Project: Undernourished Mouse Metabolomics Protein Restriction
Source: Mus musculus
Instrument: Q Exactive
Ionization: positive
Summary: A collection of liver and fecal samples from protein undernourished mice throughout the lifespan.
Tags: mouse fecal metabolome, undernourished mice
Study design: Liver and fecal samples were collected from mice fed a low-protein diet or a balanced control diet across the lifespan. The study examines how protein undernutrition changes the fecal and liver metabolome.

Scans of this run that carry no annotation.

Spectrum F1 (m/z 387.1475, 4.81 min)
79.0551 8
81.0709 5
91.0554 10
103.0557 10
105.0715 18
106.0426 31
107.0506 12
118.0429 4
120.0823 6
121.0663 11
126.0932 4
131.0509 13
132.0588 10
133.0665 36
138.0930 5
147.0457 6
149.0618 42
160.0540 4
161.0618 23
163.0404 6
165.0566 5
165.0936 22
166.0963 12
167.0725 12
177.0569 73
179.0726 9
180.0808 4
180.1042 100
191.0726 10
192.0804 16
193.0519 9
207.0680 9
215.0727 6
225.0783 6
337.1106 12

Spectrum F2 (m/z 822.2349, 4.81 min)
70.0661 6
132.0589 6
146.0382 23
147.0460 20
163.0407 11
177.0569 9
178.0648 33
207.0313 13
209.0474 21
353.0702 10
403.1069 100

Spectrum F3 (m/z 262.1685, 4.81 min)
55.0188 6
57.0344 4
67.0552 12
81.0710 7
83.0503 14
93.0710 5
97.0661 5
99.0820 13
107.0869 8
109.1027 6
111.0455 39
111.0817 12
113.0610 5
121.1030 7
127.0770 10
131.0872 5
135.1185 10
145.1034 7
149.0972 4
153.1297 12
163.1140 28
173.0978 7
181.1246 33
191.1091 37
209.1205 26
227.1306 100

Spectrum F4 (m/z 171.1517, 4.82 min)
55.0553 20
72.0454 100
83.0866 29
89.0721 88
111.0815 8
125.0979 8
130.9680 5
148.9785 8
171.1514 82

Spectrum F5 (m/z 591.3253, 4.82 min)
81.0709 9
120.0827 5
136.0775 13
164.0730 19
180.1043 9
211.1252 17
212.1331 13
225.1413 12
269.1320 7
270.1394 8
271.1468 9
283.1465 11
285.1626 37
325.1593 5
343.1693 71
344.1770 91
467.2457 20
468.2564 10
591.3251 100

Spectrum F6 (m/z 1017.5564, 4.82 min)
70.0660 100
72.0816 22
84.0454 17
86.0975 7
98.0613 10
101.0722 13
104.0541 4
110.0978 9
115.0879 21
120.0824 27
126.0566 8
155.1196 19
197.1308 5
203.1237 10
226.1214 10
295.1438 7
313.1548 4
640.3737 29
787.4331 5

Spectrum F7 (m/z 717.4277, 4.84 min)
70.0661 100
72.0817 38
86.0975 78
120.0823 75
132.1037 7
181.0993 5
185.1672 36
213.1625 21
229.1574 75
249.1252 5
277.1216 14
360.2320 10
461.2812 7
489.2769 22
717.4259 4

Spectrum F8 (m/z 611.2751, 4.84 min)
55.0552 9
70.0660 9
81.0708 9
85.0662 8
86.0978 7
93.0712 6
95.0864 14
105.0713 8
107.0871 7
108.0123 7
123.0815 7
126.0235 100
133.1019 8
157.1032 18
169.1040 11
171.1181 9
183.1197 10
185.1344 9
187.1504 7
197.1345 15
199.1510 12
208.0665 16
209.1356 16
211.1501 9
225.1669 13
227.1458 15
235.1506 22
253.1613 16
317.2303 22
335.2409 63
353.2518 12
460.2580 38
478.2700 89
496.2791 23
514.2896 73
531.3145 22

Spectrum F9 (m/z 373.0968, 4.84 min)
91.0552 12
95.0504 15
102.0477 30
103.0556 8
107.0504 9
119.0507 16
123.0457 21
130.0431 47
131.0509 25
133.0302 9
135.0457 9
136.0538 12
137.0615 5
145.0668 8
147.0460 43
148.0539 95
149.0251 10
149.0615 20
161.0254 6
163.0410 8
179.0364 28
194.0236 5
207.0318 37
209.0471 100
337.0749 9
343.0858 15
355.0848 9
373.0960 90

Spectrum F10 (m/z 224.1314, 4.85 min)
58.0661 15
60.0818 11
77.0396 4
79.0552 24
91.0554 20
93.0711 65
95.0501 4
105.0458 3
119.0511 7
121.0664 25
155.9766 5
165.0567 41
200.9751 4
224.1309 100

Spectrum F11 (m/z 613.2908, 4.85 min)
81.0708 11
93.0709 9
95.0865 10
105.0713 14
107.0867 10
108.0128 6
109.1027 5
119.0871 13
126.0236 97
131.0871 8
133.1030 12
143.0873 9
145.1032 12
147.1190 10
157.1034 13
159.1188 16
161.1345 8
171.1190 11
183.1190 7
185.1339 10
197.1350 7
199.1505 15
208.0665 14
209.1350 24
211.1509 10
213.1659 12
225.1662 5
227.1458 15
227.1821 8
241.1977 6
319.2463 21
337.2561 37
462.2727 100
480.2831 79
498.2946 48
516.3030 23

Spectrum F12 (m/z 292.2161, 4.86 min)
55.0552 12
57.0346 5
67.0552 21
69.0708 19
71.0501 54
71.0864 5
79.0552 11
81.0709 13
83.0866 7
87.0452 39
91.0555 7
93.0713 13
95.0502 8
95.0867 27
99.0454 100
99.0817 10
105.0712 13
109.1027 6
111.0820 7
113.0613 8
115.0407 20
117.0562 49
119.0870 9
121.0662 5
123.0817 20
123.1183 6
125.0613 5
133.1028 5
137.0979 5
139.0771 15
161.0983 5
175.1505 9
193.1619 7
203.1465 8
221.1566 39
239.1670 29

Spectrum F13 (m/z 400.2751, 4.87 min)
79.0554 11
81.0710 14
85.0295 10
91.0555 8
93.0709 12
95.0866 15
105.0711 11
105.8663 6
107.0868 12
109.0662 8
109.1028 10
119.0872 22
131.0869 14
133.1030 11
145.1027 13
147.1190 13
149.1349 8
157.1033 15
158.0042 7
159.1191 28
161.1346 24
193.0529 7
235.1159 6
239.1826 8
253.1975 52
254.2064 35
265.1979 10
271.1827 8
271.2081 46
273.2245 7
283.2083 17
311.2039 7
329.2156 100
347.2256 84
365.2351 14
400.2757 47

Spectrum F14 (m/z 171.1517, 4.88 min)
55.0552 20
72.0453 100
83.0866 26
89.0721 88
89.9409 6
100.1132 8
107.0874 7
111.0816 5
130.9684 5
171.1513 87

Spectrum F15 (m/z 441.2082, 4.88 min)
117.0350 19
145.0303 53
149.0614 6
177.0569 100
265.1576 36
441.2076 5

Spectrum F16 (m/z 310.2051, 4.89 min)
60.0818 5
79.0553 6
81.0708 12
85.0295 100
93.0711 5
121.1028 5
251.1302 7
310.2053 39

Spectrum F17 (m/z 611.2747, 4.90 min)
55.0552 8
81.0709 6
93.0712 6
95.0867 8
107.0868 6
119.0872 7
126.0236 87
133.1031 6
143.0873 12
145.1025 6
157.1032 17
159.1187 9
169.1031 10
171.1189 7
183.1189 12
185.1350 10
187.1146 7
197.1348 10
199.1511 10
208.0665 21
209.1350 17
211.1510 8
223.1512 7
225.1660 10
227.1457 15
235.1505 17
253.1617 11
283.2090 6
317.2306 23
335.2413 57
353.2522 11
460.2576 48
478.2685 100
496.2790 29
514.2903 67
531.3174 20

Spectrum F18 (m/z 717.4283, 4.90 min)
70.0661 100
72.0817 33
84.0459 6
86.0975 69
120.0824 82
132.1040 7
185.1672 39
213.1627 26
229.1577 88
249.1247 4
277.1214 18
340.1906 5
360.2314 13
461.2807 6
489.2769 23
717.4219 5

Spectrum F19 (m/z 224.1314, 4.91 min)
58.0661 13
60.0818 8
77.0395 3
79.0553 18
91.0556 16
93.0712 61
95.0505 5
103.0551 2
105.0464 4
113.9652 3
119.0510 7
121.0665 23
159.9715 3
165.0569 35
200.9754 3
224.1312 100

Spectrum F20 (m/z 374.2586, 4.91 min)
60.0818 16
69.0708 8
81.0709 7
83.0866 8
85.0295 100
93.0711 5
97.0658 4
111.0820 4
135.1185 5
149.1343 10
167.1452 5
231.1619 13
315.1848 6
374.2579 82

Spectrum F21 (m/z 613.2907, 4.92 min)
55.0551 5
81.0709 10
93.0711 8
95.0867 10
105.0713 13
107.0869 12
109.1027 5
119.0872 12
121.1029 5
126.0236 85
131.0874 8
133.1029 8
143.0873 6
145.1030 10
147.1187 8
157.1031 14
159.1188 13
171.1189 9
173.1346 5
183.1191 9
185.1348 11
197.1348 5
199.1507 13
208.0662 14
209.1352 24
211.1506 6
213.1667 10
225.1664 5
227.1459 18
227.1810 8
319.2460 18
337.2564 36
462.2728 100
480.2834 65
498.2942 47
516.3041 17

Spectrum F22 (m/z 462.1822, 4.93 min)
105.0713 6
131.0511 9
132.0587 11
133.0303 4
133.0665 7
160.0540 5
161.0617 16
167.0725 7
177.0571 5
179.0358 5
180.0802 7
192.0807 10
207.0316 11
221.0470 6
263.0579 5
367.0857 12
399.1125 5
417.1229 100

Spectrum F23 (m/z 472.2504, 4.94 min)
108.0456 6
120.0825 5
124.0774 9
138.0932 6
168.0680 6
180.1042 100
303.1739 22
347.1646 22
472.2474 7

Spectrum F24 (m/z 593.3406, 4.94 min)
83.0865 5
136.0775 14
164.0730 14
180.1047 5
211.1255 14
212.1334 9
225.1411 13
269.1324 6
270.1395 8
271.1473 10
283.1469 6
285.1635 38
343.1693 52
344.1765 100
345.1780 7
468.2557 14
469.2643 9
593.3399 84

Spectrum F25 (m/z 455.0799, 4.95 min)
55.0550 9
70.0662 8
72.0818 100
86.0974 21
133.1027 9
231.1730 13
324.1966 9
455.0805 11

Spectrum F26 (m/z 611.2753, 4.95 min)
55.0553 8
85.0659 6
93.0711 7
95.0868 7
105.0711 6
119.0870 7
126.0237 100
131.0871 7
143.0873 11
145.1032 11
147.1183 8
157.1036 22
159.1189 9
169.1036 8
171.1187 8
183.1192 16
185.0986 6
185.1356 11
197.1355 13
199.1506 14
208.0664 25
209.1355 20
211.1503 9
223.1513 7
225.1666 9
227.1457 14
235.1507 16
253.1605 10
317.2305 18
335.2412 51
353.2524 9
460.2578 63
478.2680 99
496.2803 34
514.2897 68
531.3161 20

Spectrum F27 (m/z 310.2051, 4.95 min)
60.0818 5
79.0553 7
81.0709 11
85.0295 100
93.0711 5
121.1029 5
251.1300 6
310.2052 38

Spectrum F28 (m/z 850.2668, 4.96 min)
131.0509 8
132.0587 10
133.0666 5
160.0541 5
161.0618 14
167.0723 8
177.0568 4
179.0363 6
180.0801 6
192.0806 9
207.0314 10
221.0472 6
263.0585 5
367.0858 9
417.1229 100

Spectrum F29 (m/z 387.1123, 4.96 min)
91.0554 10
95.0503 7
102.0478 15
103.0555 9
105.0710 5
107.0506 7
119.0507 15
123.0456 13
124.0540 5
130.0431 26
131.0509 48
133.0300 7
133.0664 7
135.0458 11
137.0618 12
145.0668 17
147.0460 30
148.0173 6
149.0251 10
149.0617 9
150.0697 18
161.0253 5
161.0618 17
162.0696 62
163.0413 12
163.0775 8
179.0363 22
180.1042 32
207.0314 34
209.0472 19
249.0580 4
263.0579 11
337.0746 42
357.1006 5
369.1004 9
387.1117 100

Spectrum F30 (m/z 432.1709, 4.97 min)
55.9373 5
86.0979 5
88.9527 4
91.0554 8
95.0871 5
107.0509 5
107.0869 8
131.0507 21
135.0454 6
137.0620 6
145.0663 6
147.0464 9
162.0697 21
179.0359 8
207.0316 16
209.0471 7
249.0596 5
260.9549 5
337.0740 10
346.1460 5
387.1116 100

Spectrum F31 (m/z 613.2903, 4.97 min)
81.0708 7
91.0553 5
93.0711 8
95.0868 9
105.0712 9
107.0869 11
109.1027 5
119.0870 8
126.0236 69
131.0872 7
133.1029 8
143.0873 7
145.1031 10
147.1189 6
157.1035 12
159.1187 11
161.1347 5
171.1190 8
183.1196 8
185.1348 9
199.1507 12
208.0664 12
209.1351 21
211.1508 7
213.1663 11
225.1666 5
227.1459 17
227.1817 7
241.1978 5
319.2458 17
337.2566 32
462.2729 100
480.2835 54
498.2944 42
516.3055 19
533.3326 5

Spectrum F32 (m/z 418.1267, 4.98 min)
91.0555 9
95.0505 13
103.0555 10
105.0717 14
115.0559 8
123.0457 15
131.0509 41
132.0594 39
133.0303 14
133.0624 17
160.0539 18
161.0255 10
161.0620 44
162.0650 18
163.0412 10
165.0570 7
167.0723 13
177.0570 16
179.0359 13
179.0717 8
180.0398 7
180.0802 15
181.0848 10
191.0725 9
192.0805 33
193.0530 9
193.0845 19
207.0314 25
208.0358 11
209.0465 8
221.0478 11
263.0592 9
367.0852 28
368.0889 51
400.1175 8
418.1263 100

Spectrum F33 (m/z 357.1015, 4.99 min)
91.0554 5
95.0504 12
103.0557 6
105.0714 5
107.0507 6
120.0585 7
121.0665 6
123.0459 14
131.0509 25
132.0588 100
133.0302 7
133.0667 19
151.0405 4
161.0255 9
179.0364 15
207.0316 40
209.0466 13
327.0899 6
357.1010 52

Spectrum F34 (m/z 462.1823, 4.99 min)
95.0504 4
105.0713 9
126.0237 8
131.0509 11
132.0588 15
133.0300 4
133.0662 6
160.0541 6
161.0617 17
167.0724 7
177.0567 5
180.0804 6
192.0806 13
207.0311 11
221.0469 6
337.2565 4
367.0864 15
399.1126 7
417.1229 100

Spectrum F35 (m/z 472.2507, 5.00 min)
108.0457 6
120.0823 5
124.0773 10
138.0930 7
168.0677 7
180.1042 100
303.1740 20
347.1642 29
472.2504 8

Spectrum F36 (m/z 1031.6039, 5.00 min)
81.0708 7
85.0658 5
93.0711 5
95.0868 6
105.0712 7
107.0870 9
108.0128 8
119.0871 7
126.0236 100
131.0872 6
133.1029 5
145.1034 8
147.1183 9
157.1030 5
159.1189 14
161.1343 7
185.1348 5
197.1357 4
199.1507 7
208.0669 4
213.1667 4
319.2450 6
337.2567 12
355.2668 7
462.2727 33
480.2834 82
498.2969 9

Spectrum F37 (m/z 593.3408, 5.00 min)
83.0866 5
121.0901 5
136.0776 16
164.0727 17
180.1043 6
211.1256 14
212.1329 10
225.1414 11
269.1315 6
270.1389 8
271.1472 12
283.1469 7
285.1633 35
343.1691 52
344.1763 100
345.1761 7
468.2546 15
469.2618 7
593.3397 87

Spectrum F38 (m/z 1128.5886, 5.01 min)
70.0660 6
81.0709 11
93.0711 7
95.0866 10
105.0709 8
107.0871 12
119.0868 10
121.1026 6
126.0236 100
131.0876 8
133.1028 8
143.0880 7
145.1028 13
157.1029 19
159.1188 19
169.1025 6
171.1192 11
185.1351 15
197.1339 8
199.1507 17
208.0657 12
209.1344 28
211.1497 7
213.1662 9
225.1662 9
227.1447 21
227.1812 11
241.1967 8
295.2451 7
319.2453 24
337.2567 41
462.2726 83
480.2823 46
498.2949 73
516.3047 19
533.3303 17

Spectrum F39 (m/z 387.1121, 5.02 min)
85.0296 19
91.0554 14
95.0502 9
103.0554 9
105.0709 6
119.0503 9
121.0663 8
123.0454 10
130.0430 11
131.0508 31
133.0301 12
133.0667 7
135.0458 9
137.0613 14
145.0666 12
147.0461 23
149.0253 5
149.0625 6
150.0692 13
161.0253 7
161.0620 9
162.0694 34
163.0409 7
163.0776 6
165.0569 5
179.0362 24
180.0806 5
180.1040 29
207.0313 30
209.0473 17
233.0468 5
245.0477 5
263.0580 15
337.0746 20
369.0993 5
387.1115 100

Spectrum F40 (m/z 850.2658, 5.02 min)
105.0713 7
131.0509 18
132.0587 26
133.0665 7
160.0539 12
161.0617 32
177.0569 6
179.0361 4
180.0804 5
192.0805 21
207.0314 9
367.0854 26
399.1122 6
417.1228 100
